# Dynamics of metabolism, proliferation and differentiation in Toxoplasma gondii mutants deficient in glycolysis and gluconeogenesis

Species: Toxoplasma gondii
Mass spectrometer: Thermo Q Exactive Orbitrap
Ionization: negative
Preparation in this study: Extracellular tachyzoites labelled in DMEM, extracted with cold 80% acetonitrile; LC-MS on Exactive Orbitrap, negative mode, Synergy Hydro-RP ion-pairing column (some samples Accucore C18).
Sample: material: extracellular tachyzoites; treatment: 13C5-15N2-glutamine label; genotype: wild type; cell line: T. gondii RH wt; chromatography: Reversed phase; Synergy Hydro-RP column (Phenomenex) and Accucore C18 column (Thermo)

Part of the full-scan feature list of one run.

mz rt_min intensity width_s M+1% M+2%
775.550 16.11 1.4e5 41 - -
733.504 16.11 9.1e4 47 - -
786.530 16.11 8.6e4 5 - -
591.132 16.11 8.3e4 18 - -
643.556 16.11 4.8e4 1 - -
695.467 16.11 4.2e4 2 - -
671.467 16.11 3.8e4 2 - -
802.562 16.11 2.3e5 47 - -
804.577 16.11 1.6e5 53 - -
282.208 16.11 1.3e5 6 - -
911.568 16.11 7.7e4 10 46 -
562.958 16.11 5.3e4 11 - -
827.565 16.11 4.2e4 8 - -
578.355 16.11 3.9e4 2 - -
855.595 16.11 3.9e4 2 - -
540.191 16.11 3.7e4 5 - -
304.862 16.12 4.2e4 8 - -
735.518 16.12 3.5e4 2 - -
215.009 16.13 6.1e4 9 - -
600.323 16.13 4.1e4 4 - -
235.926 16.14 3.8e4 5 - -
270.798 16.14 3.5e4 5 - -
175.920 16.14 3.9e4 4 - -
389.159 16.15 8.8e4 7 - -
316.739 16.15 5.8e4 25 - -
554.289 16.15 9.6e4 6 44 -
179.071 16.15 3.5e4 2 - -
388.156 16.16 3.4e5 7 - -
139.006 16.16 1.7e5 3 - -
360.268 16.16 5.3e4 11 - -
182.874 16.16 1.5e5 62 - -
121.912 16.16 1.2e5 81 - -
521.186 16.16 4.4e4 5 - -
600.314 16.16 3.5e4 4 - -
197.118 16.16 3.5e4 7 - -
695.467 16.17 3.6e4 5 - -
299.223 16.17 6.3e4 10 - -
438.271 16.17 3.6e4 3 - -
130.086 16.17 3.5e4 4 - -
503.298 16.18 7.2e4 6 - -
572.120 16.18 6.1e4 11 - -
855.596 16.18 4.1e4 7 - -
502.295 16.19 2.4e5 6 - -
837.542 16.19 1.3e5 80 - -
789.550 16.19 6.3e4 3 - -
578.356 16.19 4.2e4 3 - -
507.273 16.19 3.7e4 14 - -
590.137 16.19 5.6e4 3 - -
763.542 16.19 5.5e4 16 - -
865.576 16.19 4.6e4 5 - -
589.336 16.19 4.3e4 4 - -
186.084 16.19 3.9e4 6 - -
280.983 16.19 3.8e4 8 - -
179.879 16.20 5.4e4 9 - -
626.140 16.20 4.4e4 3 - -
742.540 16.20 3.5e4 3 - -
166.050 16.20 4.4e4 5 - -
411.004 16.20 3.7e4 3 - -
181.071 16.20 3.6e4 14 - -
105.959 16.21 2.9e5 29 - -
571.125 16.21 1.2e5 38 - -
520.283 16.21 4.1e4 7 - -
624.954 16.21 4.0e4 4 - -
155.034 16.21 3.4e4 15 - -
168.988 16.22 4.8e4 7 - -
141.867 16.22 3.6e4 4 - -
628.137 16.22 3.6e4 3 - -
239.067 16.22 1.4e5 5 - -
285.244 16.22 8.7e4 12 - -
564.133 16.22 6.9e4 16 - -
722.507 16.22 5.1e4 9 - -
857.519 16.22 3.7e4 2 - -
341.245 16.23 4.7e4 4 - -
235.926 16.23 3.9e4 2 - -
153.868 16.23 3.8e4 3 - -
643.555 16.23 4.7e4 4 - -
567.131 16.24 3.3e5 58 - -
249.808 16.24 2.2e5 86 - -
894.945 16.24 1.7e5 45 - -
297.207 16.24 7.9e4 12 - -
323.169 16.24 6.0e4 30 - -
310.178 16.24 6.4e4 13 - -
653.584 16.24 5.2e4 7 - -
386.237 16.25 5.0e4 9 - -
243.160 16.25 3.8e4 6 - -
838.546 16.25 6.2e4 8 - -
591.350 16.25 5.2e4 6 - -
521.215 16.25 4.2e4 2 - -
255.233 16.26 4.4e4 2 - -
258.916 16.26 3.5e4 2 - -
306.225 16.27 1.9e5 5 - -
590.137 16.27 5.6e4 3 - -
302.212 16.27 5.4e4 4 - -
308.232 16.27 3.8e4 3 - -
183.834 16.27 3.6e4 9 - -
305.222 16.27 2.5e5 5 - -
295.228 16.27 9.1e4 9 - -
275.169 16.27 7.7e4 28 - -
520.266 16.27 7.3e4 8 - -
301.209 16.27 4.1e4 4 - -
